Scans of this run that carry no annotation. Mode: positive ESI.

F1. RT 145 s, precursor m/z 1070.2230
<productMz>487.280 488.283 546.355 547.357 1070.223</productMz>
<int>18.2 5.4 87.5 38.1 100.0</int>

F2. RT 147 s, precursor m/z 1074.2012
<productMz>184.072 524.375 525.372 546.357 547.357 550.385 551.394 1069.737 1070.741 1074.200</productMz>
<int>0.7 4.3 0.9 3.2 1.2 2.7 0.7 1.2 2.1 100.0</int>

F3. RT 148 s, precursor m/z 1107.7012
<productMz>104.107 524.373 525.376 546.355 547.359 1047.739 1048.744 1049.750 1070.724 1077.704</productMz>
<int>5.5 7.0 5.6 30.0 7.9 6.9 18.5 100.0 5.6 17.7</int>

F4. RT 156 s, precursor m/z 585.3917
<productMz>164.115 219.174 220.178 221.179 568.365 585.393</productMz>
<int>1.5 35.4 49.6 19.9 1.6 100.0</int>

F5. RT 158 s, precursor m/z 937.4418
<productMz>301.141 659.289 937.442</productMz>
<int>37.3 91.3 100.0</int>

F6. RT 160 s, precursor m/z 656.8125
<productMz>527.189 581.245 582.248 583.250 637.307 638.312 639.314 640.312 654.335 656.805</productMz>
<int>6.5 20.5 8.3 37.2 64.7 5.0 100.0 18.9 10.1 27.0</int>

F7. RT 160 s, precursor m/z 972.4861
<productMz>581.243 637.306 638.312 654.333 655.335 972.482</productMz>
<int>11.0 100.0 12.8 38.2 3.7 34.2</int>

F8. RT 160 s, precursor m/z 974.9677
<productMz>581.244 637.307 638.307 639.317 654.329 655.348 659.289 660.294 966.453 974.962</productMz>
<int>10.2 99.6 16.0 4.4 25.7 3.2 72.8 8.5 4.1 100.0</int>

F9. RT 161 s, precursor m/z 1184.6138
<productMz>397.198 531.274 548.300 637.302 654.334 1184.604</productMz>
<int>5.6 100.0 15.4 7.4 3.1 55.0</int>

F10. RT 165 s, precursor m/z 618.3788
<productMz>88.078 88.112 119.084 263.127 531.277 559.147 559.174 618.381</productMz>
<int>1.1 27.0 1.3 0.8 7.7 1.0 2.2 100.0</int>

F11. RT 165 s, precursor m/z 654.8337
<productMz>337.023 393.086 525.182 581.245 582.249 637.308 638.313</productMz>
<int>3.7 3.6 12.5 43.8 12.5 100.0 45.0</int>

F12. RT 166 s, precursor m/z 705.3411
<productMz>69.045 175.135 184.073 185.077 383.187 427.278 553.281 555.267 645.334 705.343</productMz>
<int>10.2 2.8 17.6 7.8 5.1 15.1 3.7 4.9 6.6 100.0</int>

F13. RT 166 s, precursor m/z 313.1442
<productMz>91.054 149.023 205.086 239.071 271.932 281.243 313.147</productMz>
<int>74.8 100.0 33.2 4.0 3.7 6.1 52.2</int>

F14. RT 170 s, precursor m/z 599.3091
<productMz>69.050 107.072 119.085 301.145 303.294 304.290 320.318 531.274 582.453 599.311</productMz>
<int>12.3 9.5 21.4 14.5 10.0 11.0 18.9 56.2 9.2 100.0</int>

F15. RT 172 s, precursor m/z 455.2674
<productMz>321.210 395.249 414.265 455.268</productMz>
<int>100.0 20.1 8.5 72.1</int>

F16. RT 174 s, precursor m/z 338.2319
<productMz>59.062 60.064 60.082 149.021</productMz>
<int>100.0 18.7 16.4 6.4</int>

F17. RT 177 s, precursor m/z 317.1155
<productMz>98.976 128.953 146.083 256.965 257.257 258.243 264.240 282.248 300.243 317.118</productMz>
<int>2.2 10.7 2.6 28.4 2.0 3.5 2.0 7.3 2.9 100.0</int>

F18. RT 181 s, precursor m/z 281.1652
<productMz>121.028 122.031 149.022 150.025 151.027 205.084 206.089 207.092 281.164</productMz>
<int>3.9 3.7 54.9 77.6 100.0 3.8 7.8 17.5 22.4</int>

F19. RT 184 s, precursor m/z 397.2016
<productMz>88.114 119.025 119.085 135.080 149.021 247.133 256.970 263.126 311.939 397.197</productMz>
<int>7.3 12.5 18.4 5.8 9.5 7.0 5.3 25.6 5.9 100.0</int>

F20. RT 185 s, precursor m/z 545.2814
<productMz>183.040 229.000 379.107 435.167 545.280</productMz>
<int>11.8 24.4 11.6 100.0 49.6</int>

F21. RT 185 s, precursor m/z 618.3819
<productMz>88.112 435.163 500.157 531.279 557.159 558.173 559.166 573.327 618.380</productMz>
<int>35.7 1.1 1.3 8.7 1.6 1.6 7.7 1.2 100.0</int>

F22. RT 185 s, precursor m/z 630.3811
<productMz>100.111 119.084 220.177 263.132 397.200 411.189 527.244 531.275 586.283 630.381</productMz>
<int>10.3 5.0 1.8 1.8 2.0 1.6 2.9 31.8 4.0 100.0</int>

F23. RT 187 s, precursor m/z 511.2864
<productMz>142.938 184.071 293.195 325.225 476.229 493.340 494.237 494.393 494.418 511.283</productMz>
<int>40.9 4.2 9.2 5.3 10.3 4.1 12.9 3.9 3.6 100.0</int>

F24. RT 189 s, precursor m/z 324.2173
<productMz>88.110 138.095 149.023 201.042 205.086 271.159 279.096 279.164 289.119 289.166</productMz>
<int>4.0 4.1 100.0 6.1 43.3 5.7 8.6 72.1 5.9 19.8</int>

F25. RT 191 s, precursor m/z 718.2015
<productMz>330.254 614.167 616.180 617.178 617.204 636.505</productMz>
<int>3.0 3.8 100.0 15.0 5.8 7.9</int>

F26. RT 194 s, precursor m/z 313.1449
<productMz>59.060 91.055 149.022 195.095 205.087 212.121 245.231 271.945 296.172</productMz>
<int>4.9 79.4 100.0 3.8 30.5 3.9 4.2 8.7 4.6</int>

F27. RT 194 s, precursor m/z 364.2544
<productMz>253.253 254.252 255.258 323.225 327.290 328.291 329.296 341.235 347.306</productMz>
<int>3.0 4.8 9.0 100.0 4.7 3.7 66.9 4.6 41.2</int>

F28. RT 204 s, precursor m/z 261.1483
<productMz>81.070 98.977 99.975 133.048 140.002 141.002 158.992 159.037 160.030 177.071</productMz>
<int>19.6 100.0 36.2 16.7 42.9 8.6 62.0 13.7 36.7 38.6</int>

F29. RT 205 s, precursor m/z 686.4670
<productMz>149.022 167.033 205.085 279.157 391.284 408.310 686.463</productMz>
<int>27.1 7.3 7.2 36.0 100.0 3.8 9.7</int>

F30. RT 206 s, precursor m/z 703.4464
<productMz>301.140 311.230 313.164 425.325 467.271 616.168 643.321 662.275 662.304 703.449</productMz>
<int>32.7 1.4 1.6 22.9 4.7 2.3 2.3 2.5 3.5 100.0</int>

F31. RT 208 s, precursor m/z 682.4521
<productMz>119.084 531.254 531.280 600.402 622.178 637.315 637.342 665.346 665.449 682.455</productMz>
<int>6.1 6.9 10.7 9.0 7.1 9.4 13.3 34.4 6.5 100.0</int>

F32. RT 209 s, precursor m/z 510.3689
<productMz>142.025 153.061 184.072 209.118 369.347 425.333 433.331 448.308 475.330 492.339</productMz>
<int>55.9 7.5 6.0 7.7 100.0 10.0 10.2 13.1 5.6 11.6</int>

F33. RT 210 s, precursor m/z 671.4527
<productMz>301.139 393.297 671.452</productMz>
<int>16.3 100.0 31.5</int>

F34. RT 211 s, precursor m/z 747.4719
<productMz>177.091 276.096 400.148 438.202 506.193 562.256 618.317 674.383 730.426 730.451</productMz>
<int>6.0 9.8 6.9 8.0 33.0 38.8 100.0 37.3 8.9 13.9</int>

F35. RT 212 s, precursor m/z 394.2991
<productMz>116.143 149.022 150.026 151.026 152.032 169.038 207.113 281.176 377.331 394.300</productMz>
<int>3.7 8.4 12.2 13.2 6.2 3.5 2.5 2.4 5.8 100.0</int>

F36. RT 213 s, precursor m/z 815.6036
<productMz>184.071 413.266 425.324 815.595</productMz>
<int>3.1 100.0 18.3 62.9</int>

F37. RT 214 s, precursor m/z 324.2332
<productMz>69.072 112.074 123.114 146.062 149.023 205.088 220.885 279.094 279.157 324.229</productMz>
<int>3.1 12.6 3.8 11.9 14.6 4.3 2.6 5.6 13.0 100.0</int>

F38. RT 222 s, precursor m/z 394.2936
<productMz>71.086 116.140 149.024 150.026 151.029 152.030 169.040 281.159 377.320 394.297</productMz>
<int>6.6 10.8 27.2 34.9 31.9 22.1 11.3 4.9 8.1 100.0</int>

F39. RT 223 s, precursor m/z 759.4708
<productMz>184.071 217.157 219.173 306.111 468.213 524.274 630.324 686.400 742.446 759.474</productMz>
<int>3.1 6.0 30.3 4.2 8.2 30.4 6.8 3.8 7.0 100.0</int>

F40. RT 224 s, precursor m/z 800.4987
<productMz>59.061 149.022 150.026 167.032 279.154 280.161 391.283 392.289 393.293 800.498</productMz>
<int>3.0 4.7 1.6 1.4 1.5 1.8 11.1 19.3 12.4 100.0</int>

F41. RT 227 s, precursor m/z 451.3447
<productMz>59.062 60.064 60.082 149.025 173.079 301.142 392.286 395.221 433.321 451.347</productMz>
<int>38.7 9.6 5.7 5.7 5.5 5.3 2.9 5.0 3.0 100.0</int>

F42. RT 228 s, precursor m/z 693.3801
<productMz>59.062 301.144 302.147 303.148 413.269 414.271 415.272 633.165</productMz>
<int>4.5 34.9 28.1 20.8 44.5 100.0 76.3 3.8</int>

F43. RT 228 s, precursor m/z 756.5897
<productMz>126.021 338.254 356.264 462.271 463.270 480.279 481.282 498.285 499.291 739.534</productMz>
<int>6.1 5.7 4.1 16.0 25.2 58.5 100.0 29.9 55.5 66.4</int>

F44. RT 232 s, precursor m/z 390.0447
<productMz>112.097 289.157 313.270 326.914 349.073 355.247 355.300 355.320 373.245 373.328</productMz>
<int>24.4 26.1 54.3 27.7 53.7 50.6 28.9 43.4 29.6 100.0</int>

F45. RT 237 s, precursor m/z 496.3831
<productMz>184.073 413.264 414.269 419.357 453.335 461.365 478.315 478.338 478.377 478.409</productMz>
<int>23.0 12.2 100.0 7.9 8.2 19.4 7.2 4.7 16.3 8.5</int>

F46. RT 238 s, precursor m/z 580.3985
<productMz>119.085 184.072 301.141 302.143 429.289 443.275 563.377</productMz>
<int>33.7 22.6 100.0 96.5 3.4 3.7 94.8</int>

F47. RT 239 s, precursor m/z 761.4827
<productMz>184.072 185.080 219.175 508.289 632.329 688.404 726.456 744.427 744.508 761.490</productMz>
<int>10.0 3.2 48.9 8.4 4.0 11.5 4.6 3.6 2.6 100.0</int>

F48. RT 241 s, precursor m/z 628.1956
<productMz>223.063 266.996 281.050 341.018 355.070 371.101 429.090 445.121 593.160 628.195</productMz>
<int>21.8 13.0 13.8 13.5 79.3 100.0 14.2 26.4 8.8 87.9</int>

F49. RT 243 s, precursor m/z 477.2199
<productMz>117.011 147.019 165.030 183.039 229.002 312.929 379.107 435.170 460.282 477.220</productMz>
<int>5.8 5.0 9.1 16.3 45.8 5.0 11.4 100.0 7.3 72.9</int>

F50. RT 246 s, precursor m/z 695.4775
<productMz>219.174 579.541 580.541 678.450 695.483</productMz>
<int>20.9 3.4 100.0 11.6 34.0</int>

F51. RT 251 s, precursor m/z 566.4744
<productMz>88.112 369.353 479.372 566.472</productMz>
<int>19.5 82.9 2.6 100.0</int>

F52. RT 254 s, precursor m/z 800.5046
<productMz>149.022 184.072 391.283 392.288 393.289 409.322 410.336 413.264 414.269 782.566</productMz>
<int>19.7 11.5 63.5 100.0 57.0 11.2 8.4 11.2 10.5 22.9</int>

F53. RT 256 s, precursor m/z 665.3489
<productMz>119.083 133.065 235.147 237.161 279.126 411.181 429.195 531.274 545.260 665.351</productMz>
<int>11.7 11.4 6.8 21.4 7.9 10.4 6.6 7.3 5.9 100.0</int>

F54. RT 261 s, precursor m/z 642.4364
<productMz>119.085 135.081 211.205 357.263 473.326 491.338 625.413 642.437</productMz>
<int>15.9 4.2 12.7 48.1 23.8 75.2 88.7 100.0</int>

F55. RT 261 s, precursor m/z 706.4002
<productMz>88.112 316.194 413.269 427.281 428.278 646.180 646.418 660.146 671.385 706.400</productMz>
<int>15.1 3.7 7.3 2.4 3.2 2.1 2.2 2.1 3.0 100.0</int>

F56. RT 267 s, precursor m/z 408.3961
<productMz>71.086 113.132 149.023 167.033 261.148 279.160 391.284</productMz>
<int>3.8 3.9 100.0 17.4 4.1 13.0 67.1</int>

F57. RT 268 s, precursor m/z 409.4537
<productMz>113.132 149.023 150.026 167.032 168.038 262.153 279.159 280.161 392.288 409.451</productMz>
<int>2.2 45.4 23.5 8.1 4.0 2.4 3.3 6.4 57.5 100.0</int>

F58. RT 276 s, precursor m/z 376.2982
<productMz>256.967 267.263 291.200 341.172 341.205 341.294 341.307 359.306 359.316 376.299</productMz>
<int>9.2 10.7 4.2 4.5 10.6 6.6 10.5 6.2 11.7 100.0</int>

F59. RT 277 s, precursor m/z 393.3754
<productMz>109.100 149.022 150.025 151.027 167.033 168.036 169.036 280.158 281.162 393.377</productMz>
<int>8.8 100.0 86.8 51.2 10.6 10.5 8.4 7.6 6.3 20.0</int>

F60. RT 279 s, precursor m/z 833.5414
<productMz>217.158 219.173 417.160 498.215 592.268 648.311 648.342 704.399 742.433 833.552</productMz>
<int>2.3 7.6 34.8 2.7 10.2 4.1 3.7 7.8 3.3 100.0</int>

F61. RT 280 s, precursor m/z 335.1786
<productMz>149.020 193.043 215.140 223.050 243.169 271.205 277.141 279.112 300.145 335.175</productMz>
<int>10.0 4.8 6.3 11.8 14.2 26.7 7.8 23.9 4.4 100.0</int>

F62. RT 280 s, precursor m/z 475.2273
<productMz>147.020 362.097 363.102 418.162 419.165 475.228</productMz>
<int>5.7 3.0 7.2 29.0 100.0 74.6</int>

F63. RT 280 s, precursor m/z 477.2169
<productMz>215.142 223.052 243.174 271.205 279.115 305.035 335.178 361.098 417.160 477.221</productMz>
<int>10.9 14.9 3.8 17.4 26.0 14.7 52.1 38.3 100.0 8.1</int>

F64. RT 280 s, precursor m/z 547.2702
<productMz>59.063 128.952 157.082 378.868 484.952 487.217 488.271 503.028 530.387 547.275</productMz>
<int>6.4 2.5 2.4 2.8 4.2 2.1 2.7 8.6 5.5 100.0</int>

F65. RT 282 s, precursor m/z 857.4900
<productMz>184.070 219.173 237.097 275.088 467.252 579.266 643.290 797.434 797.489 857.494</productMz>
<int>4.2 5.7 3.1 7.1 3.2 16.5 20.7 66.6 5.8 100.0</int>

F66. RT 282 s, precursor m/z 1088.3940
<productMz>467.246 468.240 468.260 616.179 643.290 644.299 1088.401</productMz>
<int>11.7 6.8 4.3 100.0 16.7 17.7 60.4</int>

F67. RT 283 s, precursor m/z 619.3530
<productMz>334.245 335.243 353.253 353.262 456.353 557.271 559.353 601.454 601.483 602.462</productMz>
<int>19.2 28.8 11.7 9.0 12.2 10.1 13.5 26.9 100.0 10.5</int>

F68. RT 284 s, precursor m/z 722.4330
<productMz>102.128 509.186 565.249 621.311 722.424</productMz>
<int>26.7 7.2 6.2 100.0 73.1</int>

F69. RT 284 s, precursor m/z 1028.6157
<productMz>509.187 565.248 621.311 638.338 1028.616</productMz>
<int>3.6 7.0 100.0 45.2 17.6</int>

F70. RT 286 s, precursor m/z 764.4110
<productMz>143.153 509.188 565.249 579.536 621.312 663.321 704.302</productMz>
<int>7.5 7.7 10.0 3.5 100.0 13.3 5.3</int>

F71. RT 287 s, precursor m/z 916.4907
<productMz>509.185 565.246 621.312 638.338 916.487</productMz>
<int>5.3 10.4 100.0 44.3 9.6</int>

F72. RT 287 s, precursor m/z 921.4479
<productMz>301.141 643.294 921.449</productMz>
<int>17.1 100.0 68.5</int>

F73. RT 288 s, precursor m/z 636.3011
<productMz>337.154 509.190 580.425 589.275 601.464 618.476 619.297 619.478 621.310 636.305</productMz>
<int>10.5 6.4 9.3 8.1 31.5 7.6 86.2 100.0 31.1 13.3</int>

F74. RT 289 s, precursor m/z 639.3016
<productMz>335.177 336.181 453.123 454.127 509.185 510.188 565.249 566.251 621.311 622.313</productMz>
<int>6.9 8.1 6.3 8.4 15.2 21.7 9.3 29.6 9.1 100.0</int>

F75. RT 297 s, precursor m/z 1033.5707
<productMz>413.266 643.294 1033.573</productMz>
<int>53.6 41.6 100.0</int>

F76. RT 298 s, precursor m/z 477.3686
<productMz>59.062 239.136 271.203 279.117 335.187 417.152 417.329 460.281 460.428 477.371</productMz>
<int>30.5 6.0 2.4 2.3 3.7 6.3 3.3 1.7 2.1 100.0</int>

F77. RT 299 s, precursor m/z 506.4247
<productMz>88.111 116.140 301.140 404.361 418.373 446.350 446.374 465.351 489.287 489.330</productMz>
<int>100.0 9.5 5.1 13.7 19.2 7.6 30.0 3.6 4.7 8.4</int>

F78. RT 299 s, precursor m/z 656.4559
<productMz>119.085 467.381 505.355 591.373 639.428 656.453</productMz>
<int>16.9 3.7 3.5 3.2 100.0 78.2</int>

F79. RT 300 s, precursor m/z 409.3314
<productMz>71.086 149.022 150.026 167.033 168.037 262.151 279.159 280.162 392.289 409.333</productMz>
<int>4.8 99.7 45.8 14.7 5.5 4.5 5.6 10.6 100.0 39.3</int>

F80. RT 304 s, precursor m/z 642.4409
<productMz>105.073 119.085 357.267 491.350 505.346 601.454 624.493 625.323 625.407 642.443</productMz>
<int>10.2 5.0 3.1 3.4 6.3 4.3 4.1 3.1 100.0 53.2</int>

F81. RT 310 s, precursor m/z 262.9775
<productMz>82.999 104.993 121.024 143.019 143.050 170.087 180.978 203.070 204.941 262.981</productMz>
<int>5.3 49.3 5.7 12.7 5.9 5.5 10.2 16.6 6.8 100.0</int>

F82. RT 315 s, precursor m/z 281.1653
<productMz>121.027 123.034 149.021 150.025 151.027 205.085 206.087 207.092 281.165</productMz>
<int>3.4 3.8 54.8 78.0 100.0 4.4 7.8 19.9 21.7</int>

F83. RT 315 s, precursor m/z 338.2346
<productMz>59.062 60.064 60.082 84.081 149.021 256.267 279.153 303.298 321.314</productMz>
<int>100.0 17.4 20.3 3.8 6.7 5.7 12.7 3.6 7.0</int>

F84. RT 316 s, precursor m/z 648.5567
<productMz>337.252 355.263 373.272 391.284 631.523 631.545 648.558</productMz>
<int>12.4 66.3 80.5 100.0 8.6 3.8 57.1</int>

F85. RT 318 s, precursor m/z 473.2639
<productMz>59.062 147.015 301.140 413.278 414.264 414.280 417.143 417.158 456.414 473.263</productMz>
<int>11.7 2.3 3.3 4.3 3.9 2.9 2.9 7.3 2.0 100.0</int>

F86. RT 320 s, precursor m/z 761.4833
<productMz>184.072 219.174 550.494 632.337 688.395 702.563 703.563 723.545 744.459 761.485</productMz>
<int>6.4 52.7 10.2 28.3 41.1 4.5 21.9 3.0 26.9 100.0</int>

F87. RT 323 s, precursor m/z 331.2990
<productMz>91.055 98.983 149.022 150.026 203.137 205.085 219.173 233.187 314.147 331.299</productMz>
<int>12.4 13.3 18.2 13.4 12.3 9.8 100.0 13.1 29.2 60.8</int>

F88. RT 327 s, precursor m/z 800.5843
<productMz>146.981 184.072 392.285 595.470 617.454 741.448</productMz>
<int>3.4 8.6 4.2 7.6 86.8 100.0</int>

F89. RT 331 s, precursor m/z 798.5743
<productMz>149.023 167.031 184.071 261.146 279.158 391.283 408.312 739.481 796.029 798.568</productMz>
<int>4.8 1.5 10.2 1.2 2.7 32.3 1.7 2.0 1.1 100.0</int>

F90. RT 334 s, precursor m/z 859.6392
<productMz>413.266 469.362</productMz>
<int>100.0 17.7</int>

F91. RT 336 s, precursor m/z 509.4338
<productMz>59.063 119.027 165.092 177.083 265.182 301.132 391.319 451.367 451.387 509.431</productMz>
<int>24.5 5.5 5.3 3.0 4.3 2.6 3.0 6.1 12.6 100.0</int>

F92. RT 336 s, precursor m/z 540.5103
<productMz>59.062 88.113 261.106 262.114 262.124 452.379 523.422 523.453 540.510</productMz>
<int>19.4 2.8 4.7 7.1 14.2 12.5 13.4 20.1 100.0</int>

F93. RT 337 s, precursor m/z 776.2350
<productMz>184.073 355.072 371.102 445.122 503.108 593.453 717.451 730.540 741.196 776.234</productMz>
<int>13.0 22.8 29.0 14.4 12.5 55.1 52.5 49.8 13.9 100.0</int>

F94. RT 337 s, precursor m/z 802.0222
<productMz>203.142 219.174 220.177 784.527 785.529</productMz>
<int>3.1 100.0 11.6 10.9 8.4</int>

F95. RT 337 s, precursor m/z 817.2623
<productMz>179.105 184.072 219.172 688.398 730.539 800.529 805.560 806.565 807.547 817.260</productMz>
<int>8.0 28.1 21.2 7.0 100.0 13.4 11.2 11.3 5.8 24.5</int>

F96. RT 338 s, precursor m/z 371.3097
<productMz>59.063 111.046 129.052 164.960 166.952 266.976 268.981 353.255 354.347 354.376</productMz>
<int>29.5 17.2 13.5 15.3 29.4 18.2 100.0 54.9 22.4 14.0</int>

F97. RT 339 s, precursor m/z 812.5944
<productMz>184.073 337.273 339.294 601.522 619.523 626.532 627.503 754.534 794.595 795.564</productMz>
<int>16.6 4.3 5.1 26.0 8.3 3.2 4.7 100.0 4.1 3.6</int>

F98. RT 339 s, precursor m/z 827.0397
<productMz>184.071 621.477 643.466 644.472 767.463 768.463 808.600 809.588 824.898 827.049</productMz>
<int>8.0 6.1 100.0 47.9 87.4 65.6 9.9 7.1 8.3 8.5</int>

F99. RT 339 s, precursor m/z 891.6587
<productMz>184.073 327.291 613.519 614.524 761.588 804.555 806.518 829.495 874.554 891.668</productMz>
<int>5.2 3.2 18.5 100.0 4.3 88.0 4.4 3.3 21.5 7.2</int>

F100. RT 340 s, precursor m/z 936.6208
<productMz>184.072 804.560 805.571 819.488 876.542 878.571</productMz>
<int>6.2 5.2 5.4 3.1 21.6 100.0</int>

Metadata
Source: Mus musculus
Time: 24 weeks of age
Treatment: control diet
Strain: C57BL/6
Material: plasma
Data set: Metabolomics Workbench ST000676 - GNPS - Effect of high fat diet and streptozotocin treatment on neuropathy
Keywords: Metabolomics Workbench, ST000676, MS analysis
